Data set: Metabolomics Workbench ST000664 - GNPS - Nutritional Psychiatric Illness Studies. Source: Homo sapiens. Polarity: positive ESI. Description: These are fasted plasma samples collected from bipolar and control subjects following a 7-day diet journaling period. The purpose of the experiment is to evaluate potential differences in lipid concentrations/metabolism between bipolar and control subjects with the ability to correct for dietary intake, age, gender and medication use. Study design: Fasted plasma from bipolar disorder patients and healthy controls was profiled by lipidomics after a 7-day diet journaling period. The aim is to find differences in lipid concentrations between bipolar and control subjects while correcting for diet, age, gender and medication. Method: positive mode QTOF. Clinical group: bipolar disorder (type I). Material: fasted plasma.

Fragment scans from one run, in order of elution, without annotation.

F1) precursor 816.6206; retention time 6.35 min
• 758.567 — 999
• 184.074 — 143
• 816.621 — 140

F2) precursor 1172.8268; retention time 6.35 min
• 804.550 — 999
• 782.565 — 998
• 758.566 — 979
• 780.545 — 850
• 805.553 — 660
• 1172.837 — 649
• 783.572 — 383
• 781.555 — 289
• 759.574 — 236
• 184.072 — 234

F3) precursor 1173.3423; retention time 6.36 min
• 782.566 — 999
• 758.564 — 538
• 780.545 — 395
• 1173.334 — 317
• 806.567 — 304
• 804.550 — 276
• 805.547 — 204
• 783.578 — 193
• 830.555 — 165
• 781.555 — 155

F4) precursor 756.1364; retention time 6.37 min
• 184.074 — 999
• 185.080 — 70
• 579.527 — 61
• 125.001 — 35
• 754.118 — 32
• 753.582 — 24

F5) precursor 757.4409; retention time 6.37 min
• 184.074 — 999
• 185.076 — 84
• 125.000 — 38
• 732.552 — 33
• 186.081 — 28
• 503.316 — 22

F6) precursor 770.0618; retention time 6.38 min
• 580.537 — 999
• 758.566 — 649
• 759.570 — 575
• 581.539 — 430
• 184.073 — 268
• 579.532 — 198
• 721.476 — 87
• 597.483 — 73
• 722.478 — 70
• 770.059 — 62

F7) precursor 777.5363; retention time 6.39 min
• 777.541 — 999
• 502.327 — 128
• 478.330 — 99
• 575.500 — 47
• 758.564 — 46
• 649.421 — 46
• 184.074 — 22
• 737.440 — 21
• 637.423 — 16
• 719.596 — 11

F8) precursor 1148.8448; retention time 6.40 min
• 758.564 — 999
• 780.547 — 715
• 781.555 — 342
• 759.570 — 267
• 1148.835 — 227
• 782.565 — 194
• 184.074 — 96
• 721.475 — 48
• 597.484 — 24
• 722.477 — 23

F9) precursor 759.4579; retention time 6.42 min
• 184.073 — 999
• 185.076 — 363
• 757.131 — 190
• 125.000 — 90
• 184.963 — 61
• 497.341 — 43
• 86.098 — 39
• 496.337 — 32
• 576.503 — 26
• 184.850 — 23

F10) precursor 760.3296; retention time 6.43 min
• 184.073 — 999
• 185.076 — 473
• 186.078 — 206
• 758.129 — 73
• 125.000 — 52
• 86.098 — 24

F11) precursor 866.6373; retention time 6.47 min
• 808.581 — 999
• 866.633 — 157
• 184.074 — 106

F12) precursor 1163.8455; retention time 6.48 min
• 784.578 — 999
• 758.566 — 538
• 785.582 — 522
• 759.562 — 389
• 760.574 — 103
• 184.073 — 102
• 783.568 — 62
• 809.580 — 58
• 786.592 — 55
• 808.573 — 46

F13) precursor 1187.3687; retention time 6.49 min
• 808.581 — 999
• 784.582 — 911
• 806.565 — 574
• 758.566 — 545
• 782.559 — 433
• 785.585 — 282
• 809.581 — 249
• 807.569 — 228
• 184.074 — 215
• 759.574 — 177

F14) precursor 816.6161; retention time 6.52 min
• 758.567 — 999
• 816.612 — 201
• 184.073 — 143

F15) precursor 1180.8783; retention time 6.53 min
• 784.582 — 999
• 758.567 — 533
• 785.585 — 531
• 759.569 — 259
• 184.073 — 76
• 786.590 — 35

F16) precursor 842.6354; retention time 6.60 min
• 784.581 — 999
• 842.634 — 131
• 184.074 — 116

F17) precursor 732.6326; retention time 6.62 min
• 184.073 — 999
• 185.077 — 281
• 714.593 — 77
• 730.253 — 43
• 125.000 — 36

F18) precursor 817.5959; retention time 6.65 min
• 759.570 — 999
• 817.598 — 628
• 184.074 — 201
• 758.567 — 75
• 808.584 — 46
• 809.586 — 39
• 185.077 — 30

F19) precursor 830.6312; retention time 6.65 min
• 772.582 — 999
• 184.073 — 126
• 771.488 — 76
• 647.498 — 68

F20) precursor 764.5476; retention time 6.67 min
• 764.550 — 999
• 579.532 — 371
• 705.481 — 172
• 623.504 — 32
• 581.488 — 23
• 756.536 — 19
• 184.075 — 19
• 734.562 — 18
• 146.982 — 13
• 559.500 — 8

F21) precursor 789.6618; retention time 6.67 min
• 731.603 — 999
• 184.073 — 369
• 730.484 — 218
• 772.588 — 74
• 784.581 — 67
• 606.495 — 56
• 185.077 — 21
• 623.496 — 20

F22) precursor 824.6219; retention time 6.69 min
• 766.573 — 999
• 824.613 — 366
• 184.074 — 163

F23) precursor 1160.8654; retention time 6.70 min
• 768.590 — 999
• 784.581 — 509
• 734.568 — 474
• 769.592 — 433
• 785.586 — 324
• 735.572 — 236
• 184.073 — 146
• 742.577 — 130
• 772.583 — 124
• 731.601 — 100

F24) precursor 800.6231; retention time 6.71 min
• 742.569 — 999
• 184.073 — 196
• 772.577 — 34
• 773.586 — 32
• 790.566 — 22

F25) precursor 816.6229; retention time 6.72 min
• 758.564 — 999
• 184.073 — 179
• 757.507 — 28

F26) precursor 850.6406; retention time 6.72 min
• 792.583 — 999
• 850.632 — 191
• 184.073 — 117

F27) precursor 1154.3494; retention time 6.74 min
• 768.584 — 999
• 760.574 — 888
• 761.591 — 711
• 769.588 — 539
• 782.556 — 519
• 744.593 — 453
• 184.073 — 432
• 745.591 — 428
• 762.585 — 411
• 785.578 — 327

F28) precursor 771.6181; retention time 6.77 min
• 760.582 — 999
• 184.074 — 566
• 761.585 — 158
• 723.490 — 149
• 185.077 — 141
• 599.498 — 98
• 186.078 — 93
• 762.586 — 61
• 763.592 — 48
• 577.516 — 42

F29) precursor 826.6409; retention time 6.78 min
• 768.587 — 999
• 826.639 — 155
• 184.074 — 135

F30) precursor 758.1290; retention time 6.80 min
• 184.074 — 999
• 185.078 — 32
• 125.001 — 25

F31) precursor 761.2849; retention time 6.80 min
• 184.074 — 999
• 185.077 — 325
• 759.141 — 125
• 125.001 — 84
• 86.099 — 40
• 497.342 — 28
• 496.338 — 27
• 184.963 — 26

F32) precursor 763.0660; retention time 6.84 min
• 184.074 — 999
• 185.077 — 329
• 186.079 — 158
• 125.001 — 39
• 760.140 — 24

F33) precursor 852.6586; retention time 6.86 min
• 794.603 — 999
• 852.653 — 142
• 184.074 — 116

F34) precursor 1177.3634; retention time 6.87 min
• 760.582 — 999
• 834.592 — 523
• 761.586 — 179
• 1177.363 — 151
• 184.074 — 97
• 782.563 — 56
• 835.602 — 48
• 784.572 — 46
• 799.603 — 42
• 786.604 — 39

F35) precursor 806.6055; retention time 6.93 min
• 786.598 — 999
• 184.073 — 397
• 785.587 — 31
• 784.577 — 25

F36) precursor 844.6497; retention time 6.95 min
• 786.597 — 999
• 844.649 — 154
• 184.074 — 120

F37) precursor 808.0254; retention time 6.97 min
• 787.602 — 999
• 786.598 — 746
• 788.604 — 421
• 184.074 — 420
• 749.507 — 74
• 625.514 — 70
• 185.077 — 46

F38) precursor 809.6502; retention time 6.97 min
• 184.074 — 999
• 750.508 — 284
• 786.597 — 206
• 626.518 — 187
• 749.506 — 49
• 604.536 — 48
• 625.515 — 46
• 787.596 — 41
• 791.639 — 39
• 773.506 — 30

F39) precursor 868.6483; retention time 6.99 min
• 810.598 — 999
• 868.650 — 154
• 184.073 — 107

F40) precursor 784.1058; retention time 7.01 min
• 184.074 — 999
• 185.077 — 50
• 762.589 — 28
• 760.582 — 27
• 782.556 — 25
• 782.066 — 22
• 763.591 — 21
• 124.999 — 21

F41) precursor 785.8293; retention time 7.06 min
• 184.073 — 999
• 185.076 — 37
• 784.064 — 28
• 125.000 — 27

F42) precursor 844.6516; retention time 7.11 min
• 786.596 — 999
• 844.648 — 137
• 184.074 — 107

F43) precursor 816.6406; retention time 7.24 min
• 758.565 — 999
• 757.511 — 321
• 184.074 — 319
• 185.077 — 90
• 186.078 — 82
• 633.516 — 60
• 812.617 — 20

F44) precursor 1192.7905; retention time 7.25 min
• 1192.793 — 999
• 259.170 — 169
• 1063.648 — 119
• 1119.709 — 109
• 1007.588 — 82
• 1175.772 — 59
• 812.625 — 28
• 897.590 — 24
• 534.522 — 18
• 899.601 — 13

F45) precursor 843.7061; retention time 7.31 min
• 785.650 — 999
• 184.073 — 200
• 843.695 — 128
• 785.580 — 91

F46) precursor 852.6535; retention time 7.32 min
• 794.603 — 999
• 852.652 — 220
• 184.073 — 118

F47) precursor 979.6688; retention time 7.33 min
• 785.647 — 999
• 979.676 — 220
• 184.074 — 117

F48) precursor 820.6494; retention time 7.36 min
• 762.598 — 999
• 184.074 — 202

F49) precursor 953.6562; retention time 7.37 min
• 759.631 — 999
• 953.668 — 180
• 184.072 — 164
• 759.570 — 50
• 758.567 — 39
• 785.660 — 37

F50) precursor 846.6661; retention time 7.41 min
• 788.613 — 999
• 846.656 — 228
• 184.074 — 120

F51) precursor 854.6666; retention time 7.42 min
• 796.620 — 999
• 854.672 — 141
• 184.074 — 118

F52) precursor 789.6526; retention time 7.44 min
• 184.074 — 999
• 185.077 — 399
• 787.080 — 146
• 125.001 — 55
• 525.371 — 24
• 86.098 — 24

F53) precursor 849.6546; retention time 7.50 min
• 849.654 — 999
• 791.625 — 197
• 184.074 — 134
• 790.621 — 33
• 185.077 — 20
• 790.553 — 6

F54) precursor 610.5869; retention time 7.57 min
• 575.499 — 999
• 339.288 — 610
• 311.257 — 600
• 593.511 — 118
• 59.063 — 38
• 355.069 — 32

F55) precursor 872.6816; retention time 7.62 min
• 814.629 — 999
• 872.676 — 286
• 184.074 — 104

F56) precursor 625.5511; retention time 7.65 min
• 625.545 — 999
• 59.064 — 281
• 285.170 — 75
• 237.084 — 44
• 195.033 — 43
• 567.372 — 29
• 203.090 — 19
• 121.013 — 18
• 313.269 — 18
• 431.113 — 16

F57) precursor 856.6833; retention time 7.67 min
• 798.630 — 999
• 184.073 — 130
• 796.632 — 44

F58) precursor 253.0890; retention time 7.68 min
• 195.037 — 999
• 116.969 — 671
• 59.064 — 457
• 253.093 — 99
• 134.979 — 58
• 152.990 — 29
• 114.952 — 26
• 88.938 — 25

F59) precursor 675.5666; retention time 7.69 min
• 675.567 — 999
• 59.063 — 374
• 339.289 — 196
• 184.072 — 152
• 339.279 — 61

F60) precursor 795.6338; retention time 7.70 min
• 795.627 — 999
• 736.555 — 238
• 612.563 — 110
• 184.073 — 30
• 654.553 — 5

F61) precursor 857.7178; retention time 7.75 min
• 799.662 — 999
• 184.074 — 175
• 857.706 — 171
• 195.035 — 61

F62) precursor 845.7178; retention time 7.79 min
• 787.663 — 999
• 184.074 — 201
• 845.718 — 144

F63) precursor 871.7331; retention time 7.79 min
• 813.679 — 999
• 184.074 — 175
• 871.733 — 130

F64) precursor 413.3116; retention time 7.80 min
• 413.313 — 999
• 232.982 — 249
• 404.304 — 247
• 293.005 — 224
• 162.946 — 190
• 264.269 — 147
• 404.807 — 81
• 240.044 — 54
• 222.015 — 47
• 148.885 — 36

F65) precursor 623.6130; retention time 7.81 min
• 623.613 — 999
• 59.064 — 142
• 565.560 — 104
• 195.030 — 46
• 371.056 — 34

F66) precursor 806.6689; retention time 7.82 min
• 748.617 — 999
• 184.074 — 257
• 665.585 — 95
• 777.101 — 66
• 604.597 — 53
• 586.593 — 37
• 804.038 — 24

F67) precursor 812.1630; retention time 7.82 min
• 809.644 — 999
• 184.073 — 893
• 810.652 — 786
• 787.665 — 584
• 788.669 — 529
• 750.576 — 351
• 812.161 — 312
• 626.577 — 230
• 776.593 — 224
• 652.600 — 153

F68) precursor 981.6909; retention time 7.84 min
• 787.666 — 999
• 981.692 — 196
• 184.074 — 134

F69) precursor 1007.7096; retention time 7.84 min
• 813.682 — 999
• 1007.704 — 222
• 184.074 — 139

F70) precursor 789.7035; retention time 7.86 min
• 184.074 — 999
• 185.077 — 321
• 186.078 — 117
• 771.663 — 59
• 787.134 — 39
• 125.000 — 21

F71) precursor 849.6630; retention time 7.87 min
• 849.654 — 999
• 791.629 — 313
• 184.074 — 140
• 790.627 — 25
• 185.077 — 20

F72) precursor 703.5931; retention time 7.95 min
• 184.073 — 999
• 668.538 — 686
• 429.376 — 349
• 59.063 — 296
• 668.166 — 177
• 341.302 — 105
• 607.538 — 75
• 578.527 — 55
• 165.086 — 39
• 605.553 — 37

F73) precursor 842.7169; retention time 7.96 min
• 842.710 — 999
• 784.583 — 513
• 184.074 — 115
• 766.653 — 89
• 604.595 — 43
• 835.656 — 30
• 784.666 — 23
• 835.684 — 19
• 59.063 — 18
• 586.591 — 16

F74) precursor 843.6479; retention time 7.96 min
• 785.586 — 999
• 184.074 — 335
• 785.649 — 210
• 767.668 — 159
• 836.669 — 114
• 835.664 — 94
• 814.681 — 93
• 785.673 — 72
• 605.606 — 71
• 826.674 — 69

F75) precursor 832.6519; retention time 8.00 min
• 832.656 — 999
• 774.631 — 158
• 361.274 — 39
• 184.073 — 35
• 691.599 — 25
• 773.499 — 25
• 472.351 — 23
• 649.515 — 22
• 612.599 — 13
• 803.120 — 10

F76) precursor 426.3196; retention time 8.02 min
• 426.324 — 999
• 417.309 — 247
• 162.946 — 184
• 222.023 — 85
• 262.249 — 62
• 264.272 — 42
• 227.182 — 39
• 184.072 — 35
• 307.212 — 30
• 180.958 — 23

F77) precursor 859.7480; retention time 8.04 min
• 801.677 — 999
• 184.073 — 166

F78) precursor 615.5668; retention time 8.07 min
• 580.525 — 999
• 615.565 — 355
• 341.295 — 178
• 314.277 — 154
• 315.281 — 152
• 340.293 — 140
• 342.299 — 100
• 316.284 — 89
• 598.537 — 86
• 578.521 — 75

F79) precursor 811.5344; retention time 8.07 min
• 617.509 — 999
• 793.668 — 632
• 811.530 — 420
• 217.018 — 410
• 184.073 — 342
• 752.587 — 244
• 631.616 — 225
• 628.594 — 76
• 262.253 — 57
• 613.609 — 55

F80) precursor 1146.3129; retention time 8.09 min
• 1146.327 — 999
• 355.071 — 144
• 429.088 — 132
• 371.103 — 125
• 551.634 — 123
• 550.627 — 114
• 1111.298 — 92
• 445.119 — 86
• 503.104 — 43
• 281.051 — 41

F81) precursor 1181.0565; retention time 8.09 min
• 612.556 — 999
• 577.518 — 866
• 551.502 — 794
• 1181.062 — 237
• 313.276 — 230
• 339.291 — 222
• 586.542 — 213
• 595.531 — 116
• 569.515 — 56

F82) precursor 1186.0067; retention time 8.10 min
• 617.511 — 999
• 1186.011 — 455
• 591.496 — 411

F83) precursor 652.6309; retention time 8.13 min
• 652.630 — 999
• 59.063 — 132
• 355.286 — 50
• 634.611 — 36
• 617.547 — 36
• 547.471 — 33
• 576.571 — 32
• 407.314 — 32
• 575.496 — 30
• 379.282 — 29

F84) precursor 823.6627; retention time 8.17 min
• 823.660 — 999
• 764.587 — 230
• 640.595 — 118
• 821.021 — 6

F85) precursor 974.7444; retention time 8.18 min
• 974.740 — 999
• 956.732 — 979
• 632.630 — 883
• 264.267 — 142
• 614.621 — 132
• 650.640 — 131
• 794.682 — 55
• 640.600 — 26
• 780.543 — 26
• 764.589 — 23

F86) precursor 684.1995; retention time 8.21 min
• 684.200 — 999
• 429.088 — 263
• 341.018 — 168
• 355.069 — 106
• 221.085 — 46
• 281.052 — 29
• 400.984 — 22
• 207.032 — 20
• 266.999 — 19
• 147.066 — 14

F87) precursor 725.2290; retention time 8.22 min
• 725.224 — 999
• 195.036 — 478
• 621.037 — 462
• 643.519 — 290
• 427.009 — 201
• 59.063 — 178
• 603.029 — 142
• 664.999 — 82
• 542.485 — 38
• 445.017 — 32

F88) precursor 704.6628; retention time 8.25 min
• 704.664 — 999
• 184.074 — 118
• 59.063 — 110
• 628.597 — 32
• 646.614 — 26
• 262.258 — 19
• 185.077 — 17
• 687.546 — 14
• 644.475 — 11
• 369.351 — 7

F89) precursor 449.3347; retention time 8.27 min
• 59.063 — 999
• 449.335 — 952
• 195.034 — 299
• 253.078 — 128
• 197.041 — 113
• 420.322 — 110
• 419.836 — 110
• 116.968 — 87
• 428.818 — 83
• 428.838 — 83

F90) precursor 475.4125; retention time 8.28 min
• 149.059 — 999
• 419.351 — 997
• 475.407 — 543
• 107.051 — 523
• 167.070 — 428
• 163.114 — 319
• 363.180 — 108
• 205.123 — 92
• 414.960 — 58
• 251.051 — 45

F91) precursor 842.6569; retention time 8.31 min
• 184.074 — 999
• 784.580 — 540
• 185.077 — 77

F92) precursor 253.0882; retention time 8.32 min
• 195.037 — 999
• 116.969 — 699
• 59.064 — 446
• 134.979 — 57
• 88.937 — 25
• 114.953 — 24
• 152.990 — 22

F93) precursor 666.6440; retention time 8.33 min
• 666.642 — 999
• 648.625 — 148
• 369.343 — 106
• 59.063 — 98
• 631.562 — 89
• 630.618 — 30
• 649.555 — 29
• 337.274 — 28
• 618.606 — 17
• 590.573 — 16

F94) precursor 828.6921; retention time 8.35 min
• 828.688 — 999
• 184.074 — 180
• 810.678 — 150
• 630.611 — 54
• 648.626 — 53
• 815.696 — 37
• 817.705 — 34
• 816.693 — 31
• 818.703 — 24
• 264.269 — 19

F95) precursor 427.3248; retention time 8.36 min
• 427.327 — 999
• 418.321 — 262
• 162.947 — 163
• 264.266 — 107
• 222.019 — 32
• 118.921 — 31
• 232.984 — 30
• 406.338 — 29
• 180.952 — 28
• 418.826 — 28

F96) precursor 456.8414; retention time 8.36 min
• 427.326 — 999
• 456.846 — 246
• 418.321 — 215
• 162.947 — 153
• 396.988 — 139
• 264.264 — 96
• 232.980 — 83
• 314.985 — 71
• 436.329 — 69
• 427.828 — 69

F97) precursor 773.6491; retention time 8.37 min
• 773.647 — 999
• 632.631 — 742
• 614.619 — 195
• 755.636 — 123
• 184.073 — 69
• 264.270 — 32
• 712.592 — 32
• 392.384 — 18

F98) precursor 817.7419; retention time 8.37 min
• 184.074 — 999
• 185.077 — 338
• 186.078 — 125
• 799.694 — 79
• 815.073 — 49
• 759.571 — 48
• 125.001 — 24

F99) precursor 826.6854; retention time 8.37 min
• 815.696 — 999
• 184.074 — 272
• 778.603 — 265
• 654.611 — 127
• 816.702 — 101
• 768.598 — 23

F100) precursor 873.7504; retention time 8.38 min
• 815.695 — 999
• 184.074 — 165
• 873.748 — 140
